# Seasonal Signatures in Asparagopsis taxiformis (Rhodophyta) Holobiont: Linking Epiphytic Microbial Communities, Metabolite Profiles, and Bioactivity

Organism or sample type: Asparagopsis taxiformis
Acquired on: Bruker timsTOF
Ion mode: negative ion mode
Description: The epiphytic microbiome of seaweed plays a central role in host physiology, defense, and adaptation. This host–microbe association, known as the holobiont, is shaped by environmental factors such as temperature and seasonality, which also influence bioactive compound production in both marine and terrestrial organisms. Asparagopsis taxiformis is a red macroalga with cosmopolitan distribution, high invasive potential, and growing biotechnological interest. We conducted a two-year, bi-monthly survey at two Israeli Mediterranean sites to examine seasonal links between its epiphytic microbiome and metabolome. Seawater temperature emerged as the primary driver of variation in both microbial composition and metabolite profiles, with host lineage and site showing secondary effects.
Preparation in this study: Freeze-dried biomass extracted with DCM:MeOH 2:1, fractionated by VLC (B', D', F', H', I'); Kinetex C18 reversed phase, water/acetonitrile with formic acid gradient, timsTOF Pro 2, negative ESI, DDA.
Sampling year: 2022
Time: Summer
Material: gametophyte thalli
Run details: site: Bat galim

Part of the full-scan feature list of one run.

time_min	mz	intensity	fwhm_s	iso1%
10.98	230.831	2.4e3	39	-
10.98	129.056	2.4e3	46	-
10.98	539.392	2.3e3	8	-
10.98	410.266	2.3e3	26	-
10.98	421.282	2.3e3	18	-
10.98	553.312	2.2e3	29	-
10.98	599.296	2.2e3	20	-
10.98	605.447	2.2e3	84	-
10.98	237.099	2.1e3	56	-
10.98	525.274	2.1e3	7	-
10.98	531.373	2.1e3	70	-
10.98	174.841	2.1e3	24	-
10.98	678.604	2.1e3	82	-
10.98	569.283	2.0e3	16	-
10.98	226.835	2.0e3	60	-
10.98	601.354	2.0e3	30	-
10.98	627.477	2.0e3	16	-
10.98	555.310	1.9e3	20	-
10.98	779.572	1.9e3	29	-
10.98	755.427	1.9e3	34	-
10.98	720.554	1.9e3	31	-
10.98	749.544	1.8e3	62	-
10.98	797.556	1.7e3	7	-
10.98	679.278	1.7e3	11	-
10.98	723.498	1.6e3	33	-
10.98	468.236	1.6e3	29	-
10.98	605.479	1.5e3	7	-
10.98	625.401	1.5e3	19	-
10.98	964.786	1.4e3	8	-
10.98	359.263	1.4e3	17	-
10.98	433.263	1.4e3	16	-
10.98	265.148	1.3e3	16	-
11.01	1004.712	3.3e3	7	-
11.01	419.353	2.9e3	14	-
11.01	821.543	2.8e3	17	-
11.01	144.965	2.4e3	157	-
11.01	735.313	2.2e3	11	-
11.01	747.545	1.7e3	64	-
11.01	774.636	1.7e3	79	-
11.04	966.738	3.5e3	11	-
11.04	735.528	3.0e3	82	63
11.04	964.738	3.0e3	9	-
11.04	714.928	2.8e3	11	-
11.04	645.514	2.2e3	77	-
11.04	187.877	1.6e3	25	-
11.07	352.286	3.4e3	9	-
11.07	555.267	2.7e3	46	49
11.07	498.297	2.0e3	9	-
11.07	250.145	1.5e3	26	-
11.07	404.328	1.4e3	20	-
11.10	841.605	2.1e3	48	-
11.13	833.678	3.2e3	92	38
11.13	292.892	1.5e3	14	-
11.16	868.872	2.5e3	9	-
11.16	654.604	2.3e3	25	-
11.16	830.899	2.3e3	10	-
11.16	832.895	2.2e3	8	-
11.16	700.610	1.7e3	26	-
11.18	535.239	3.4e3	6	-
11.18	827.589	2.8e3	39	53
11.18	692.579	1.3e3	15	-
11.21	530.466	1.2e3	18	-
11.23	451.451	1.4e3	14	-
11.27	477.220	3.1e3	5	-
11.27	475.222	3.0e3	6	-
11.27	541.237	2.7e3	5	-
11.27	539.238	2.7e3	5	-
11.27	702.306	1.9e3	18	-
11.27	808.533	1.0e3	9	-
11.29	483.325	3.2e3	5	-
11.29	798.556	2.2e3	56	-
11.31	620.282	2.3e3	5	-
11.35	817.561	1.8e3	33	-
11.35	194.906	1.2e3	12	-
11.37	320.998	1.5e3	6	-
11.40	298.239	3.3e3	7	-
11.40	536.295	2.3e3	7	-
11.40	305.004	2.2e3	11	-
11.40	708.253	2.0e3	9	-
11.40	332.297	2.0e3	10	-
11.40	456.270	1.7e3	7	-
11.42	556.301	3.0e3	12	-
11.42	703.299	2.3e3	11	-
11.42	842.608	1.2e3	20	-
11.45	405.037	3.2e3	11	-
11.49	144.924	1.6e3	15	-
11.51	483.325	3.5e3	7	-
11.59	174.887	2.4e3	18	-
11.59	234.921	1.9e3	19	-
11.59	314.894	1.5e3	14	-
11.59	840.478	1.2e3	8	-
11.63	316.890	2.2e3	13	-
11.63	174.954	2.1e3	17	-
11.65	380.848	1.8e3	8	-
11.66	176.950	3.5e3	18	-
11.66	376.856	3.1e3	13	-
11.66	239.912	2.3e3	15	-
11.66	156.943	1.8e3	13	-
11.66	119.925	1.5e3	9	-
11.68	298.879	2.9e3	8	-
11.68	100.968	2.2e3	15	-
11.68	290.904	1.3e3	8	-
11.70	378.852	2.7e3	12	-
11.70	320.881	2.3e3	9	-
11.70	416.815	2.0e3	9	-
11.70	132.900	1.7e3	47	-
11.70	300.875	1.6e3	6	-
11.70	382.842	1.3e3	8	-
11.72	135.895	3.5e3	48	-
11.72	278.872	3.4e3	12	-
11.72	158.939	2.5e3	19	-
11.72	356.849	1.4e3	7	-
11.74	180.941	3.0e3	14	-
11.74	374.860	1.7e3	11	-
11.74	137.892	1.5e3	10	-
11.74	261.060	1.3e3	8	-
11.75	277.875	3.2e3	14	-
11.75	226.831	1.8e3	34	-
11.75	799.558	1.1e3	11	-
11.77	274.880	2.5e3	13	-
11.77	134.973	2.1e3	74	-
11.79	156.955	1.7e3	17	-
11.80	304.858	1.5e3	9	-
11.82	180.927	2.5e3	26	-
11.84	196.902	3.6e3	36	-
11.84	138.911	2.2e3	56	-
11.86	119.947	2.5e3	24	-
11.86	330.292	1.5e3	7	-
11.86	410.823	1.5e3	9	-
11.86	682.627	1.3e3	10	-
11.87	118.927	3.4e3	33	-
11.87	354.856	2.4e3	26	-
11.89	120.949	1.9e3	16	-
11.89	368.838	1.8e3	10	-
11.89	248.896	1.5e3	19	-
11.93	288.888	1.6e3	14	-
11.95	458.828	3.3e3	47	-
11.95	116.973	2.0e3	34	-
11.99	284.868	2.1e3	31	-
11.99	178.903	2.0e3	46	-
11.99	474.849	1.7e3	37	-
11.99	240.872	1.6e3	12	-
12.01	390.833	1.9e3	26	-
12.01	450.833	1.3e3	24	-
12.03	498.821	1.8e3	14	-
12.03	162.894	1.6e3	7	-
12.03	668.766	1.4e3	15	-
12.05	652.790	1.7e3	25	-
12.05	556.799	1.5e3	42	-
12.07	176.896	3.2e3	50	-
12.07	522.807	2.8e3	34	-
12.07	580.814	2.5e3	31	-
12.07	350.840	2.2e3	34	-
12.09	540.821	2.3e3	36	-
12.09	662.772	1.4e3	18	-
12.11	562.801	2.7e3	40	-
12.11	628.772	2.5e3	35	-
12.11	646.787	1.9e3	23	-
12.11	734.736	1.7e3	22	-
12.11	425.850	1.5e3	26	-
12.11	573.811	1.2e3	15	-
12.11	637.779	1.2e3	11	-
12.13	685.777	3.0e3	21	-
12.13	375.857	2.3e3	26	-
12.13	428.855	1.8e3	33	-
12.13	364.878	1.7e3	38	-
12.13	160.950	1.6e3	18	-
12.13	682.774	1.2e3	12	-
12.13	852.715	1.2e3	4	-
12.15	470.843	1.6e3	23	-
12.15	758.754	1.5e3	23	-
12.15	401.372	1.5e3	22	-
12.15	732.755	1.4e3	16	-
12.17	640.783	3.6e3	18	-
12.17	620.785	2.6e3	27	-
12.17	428.838	1.6e3	30	-
12.17	593.808	1.4e3	15	-
12.17	414.865	1.4e3	11	-
12.17	779.733	1.3e3	5	-
12.17	526.831	1.3e3	6	-
12.19	375.870	3.6e3	30	-
12.19	416.900	3.3e3	33	-
12.19	930.690	2.7e3	27	-
12.19	587.800	2.7e3	21	51
12.19	673.768	2.6e3	21	-
12.19	738.760	2.0e3	21	-
12.19	368.885	1.9e3	48	-
12.19	840.700	1.9e3	31	-
12.19	726.751	1.8e3	19	-
12.19	771.744	1.8e3	18	-
12.19	534.818	1.5e3	35	-
12.19	361.883	1.2e3	9	-
12.19	864.718	1.1e3	13	-
12.20	310.935	3.2e3	41	-
12.20	355.874	2.7e3	27	-
12.20	381.876	1.9e3	24	-
12.22	417.862	3.0e3	33	-
12.22	246.943	2.4e3	41	-
12.22	395.852	1.8e3	19	-
12.22	746.746	1.8e3	19	-
12.22	376.889	1.7e3	8	-
12.22	335.900	1.7e3	23	-
12.22	192.912	1.4e3	30	-
12.22	690.761	1.3e3	7	-
12.22	629.791	1.2e3	7	-
12.24	272.884	3.3e3	51	-
12.24	270.943	2.4e3	51	-
12.24	184.968	2.0e3	39	-
12.24	693.765	1.9e3	20	-
12.24	348.889	1.6e3	27	-
12.24	331.895	1.4e3	7	-
12.24	791.741	1.2e3	12	-
12.25	555.810	1.5e3	20	-
12.25	661.775	1.5e3	17	-
12.25	679.773	1.5e3	10	-
12.27	373.886	2.5e3	34	-
12.27	641.779	2.2e3	26	-
12.27	596.786	1.7e3	36	-
12.27	456.805	1.5e3	28	-
12.27	694.762	1.5e3	25	-
12.27	567.802	1.5e3	20	-
12.29	434.856	3.5e3	45	-
12.29	142.996	1.9e3	79	-
12.29	402.870	1.6e3	30	-
12.31	670.758	1.6e3	40	-
12.32	204.971	2.5e3	49	-
12.32	396.862	2.1e3	30	-
12.34	482.872	1.9e3	30	-
12.34	166.957	1.9e3	46	-
12.34	178.963	1.7e3	33	-
12.34	470.843	1.6e3	23	-
12.36	564.792	2.0e3	50	-
12.37	376.866	1.6e3	25	-
12.37	449.845	1.6e3	21	-
12.39	429.849	1.5e3	19	-
12.41	638.772	1.5e3	17	-
12.41	492.814	1.1e3	8	-
12.44	160.950	1.4e3	7	-
12.44	410.861	1.4e3	12	-
12.46	436.844	3.0e3	36	-
12.46	476.838	2.0e3	32	-
12.48	470.837	1.4e3	12	-
12.53	426.843	1.5e3	9	-
12.53	393.859	1.4e3	13	-
12.55	446.841	1.5e3	16	-
12.56	158.944	1.8e3	72	-
12.56	304.901	1.7e3	59	-
12.60	370.873	3.1e3	51	-
12.60	330.881	2.4e3	63	-
12.60	452.819	1.8e3	12	-
12.63	264.909	3.1e3	84	-
12.63	198.937	1.2e3	23	-
12.67	224.916	3.0e3	78	-
12.68	386.847	1.3e3	17	-
12.68	472.818	1.2e3	11	-
12.87	220.900	1.6e3	33	-
12.96	198.918	1.5e3	11	-
13.04	176.936	2.4e3	40	-
13.04	260.893	2.3e3	60	-
13.08	388.839	1.1e3	11	-
13.25	217.003	2.1e3	62	-
13.44	452.815	1.3e3	13	-
13.51	436.843	1.7e3	24	-
13.51	304.902	1.2e3	12	-
13.51	397.860	1.2e3	11	-
13.54	458.828	1.6e3	38	-
13.56	270.943	2.0e3	67	-
13.59	394.851	3.1e3	46	-
13.59	364.874	1.7e3	28	-
13.59	344.878	1.4e3	14	-
13.61	291.897	1.3e3	4	-
13.61	134.973	1.2e3	7	-
13.63	347.887	2.3e3	26	-
13.63	417.858	1.6e3	15	-
13.63	416.900	1.2e3	6	-
13.65	310.935	2.2e3	52	-
13.65	367.883	2.1e3	27	-
13.65	204.971	1.9e3	59	-
13.65	246.931	1.5e3	11	-
13.68	299.045	3.1e3	13	-
13.68	500.815	1.6e3	32	-
13.70	512.981	2.5e3	8	-
13.70	407.017	2.3e3	7	-
13.70	321.080	1.7e3	5	-
13.70	343.063	1.5e3	6	-
13.72	341.045	2.0e3	7	-
13.72	184.968	1.5e3	33	-
13.72	472.989	1.4e3	6	-
13.75	355.150	2.4e3	5	-
13.75	309.171	2.2e3	5	-
13.77	461.115	2.4e3	5	-
13.80	612.798	2.1e3	32	-
13.80	376.907	1.9e3	42	-
13.82	222.915	3.2e3	54	-
13.82	506.833	3.2e3	37	-
13.84	310.878	3.5e3	44	-
13.84	416.842	3.4e3	35	-
13.84	434.849	2.1e3	49	-
13.86	328.881	3.2e3	51	-
13.86	244.875	3.1e3	38	-
13.86	546.826	1.6e3	21	-
13.89	456.835	2.4e3	41	-
13.89	288.888	2.1e3	58	-
13.89	392.855	2.0e3	35	-
13.89	416.900	1.3e3	10	-
13.91	244.906	3.6e3	46	-
13.91	209.155	2.7e3	5	-
13.91	284.868	1.4e3	27	-
13.94	265.148	3.2e3	4	-
13.94	178.903	2.0e3	47	-
13.96	166.957	2.1e3	50	-
14.05	116.972	1.4e3	16	-
14.15	339.200	3.1e3	6	-
14.15	274.182	1.9e3	4	-
14.22	473.283	3.3e3	5	-
14.24	236.106	1.2e3	7	-
14.31	199.170	3.5e3	6	-
14.32	469.239	2.0e3	44	-
14.36	366.166	2.8e3	33	-
14.36	156.955	1.9e3	42	-
14.38	119.035	2.4e3	11	-
14.38	327.180	1.7e3	32	-
14.38	682.628	1.2e3	8	-
14.39	429.248	3.5e3	42	-
14.39	367.165	1.6e3	23	-
14.39	419.152	1.6e3	17	-
14.39	592.467	1.6e3	23	-
14.39	520.394	1.3e3	10	-
14.41	700.325	2.1e3	34	-
14.41	443.142	1.8e3	37	-
14.41	240.079	1.6e3	22	-
14.41	617.483	1.6e3	27	-
14.43	375.294	2.1e3	31	-
14.43	702.598	1.6e3	29	-
14.44	225.187	3.0e3	5	-
14.44	519.392	3.0e3	26	-
14.44	718.315	2.6e3	42	-
14.44	701.594	2.1e3	28	-
14.44	449.295	1.7e3	18	-
14.44	468.289	1.7e3	32	-
14.46	390.312	2.9e3	33	-
14.46	677.550	2.7e3	27	-
14.46	465.224	2.2e3	27	-
14.46	100.934	1.9e3	24	-
14.46	740.641	1.8e3	30	-
14.48	475.387	2.0e3	26	-
14.48	118.927	1.8e3	63	-
14.48	679.549	1.4e3	17	-
14.50	533.352	2.9e3	35	56
14.50	467.231	2.4e3	40	-
14.50	261.060	1.8e3	51	-
14.50	343.268	1.6e3	24	-
14.50	119.947	1.5e3	52	-
14.50	196.843	1.3e3	12	-
14.51	717.600	3.5e3	34	-
14.51	290.776	1.8e3	24	-
14.51	489.269	1.7e3	32	-
14.51	582.438	1.6e3	17	-
14.51	678.553	1.4e3	19	-
14.53	606.483	3.2e3	31	-
14.53	453.271	2.6e3	27	-
14.53	641.573	2.0e3	31	-
14.53	312.291	1.7e3	32	-
14.55	718.596	3.4e3	31	38
14.55	409.265	2.9e3	35	-
14.55	118.927	1.8e3	63	-
14.56	307.196	1.9e3	24	-
14.56	221.067	1.7e3	44	-
14.58	172.958	2.6e3	38	-
14.58	138.941	1.6e3	15	-
14.58	136.878	1.6e3	13	-
14.58	762.544	1.2e3	11	-
14.60	162.901	1.6e3	10	-
14.60	236.106	1.1e3	10	-
14.63	138.875	2.2e3	17	-
14.63	164.899	1.4e3	7	-
14.65	760.546	1.3e3	10	-
14.69	690.283	1.4e3	13	-
14.72	618.267	1.4e3	8	-
14.74	134.895	2.8e3	52	-
14.76	119.947	1.5e3	52	-
14.78	248.896	1.7e3	15	-
14.85	354.860	1.4e3	9	-
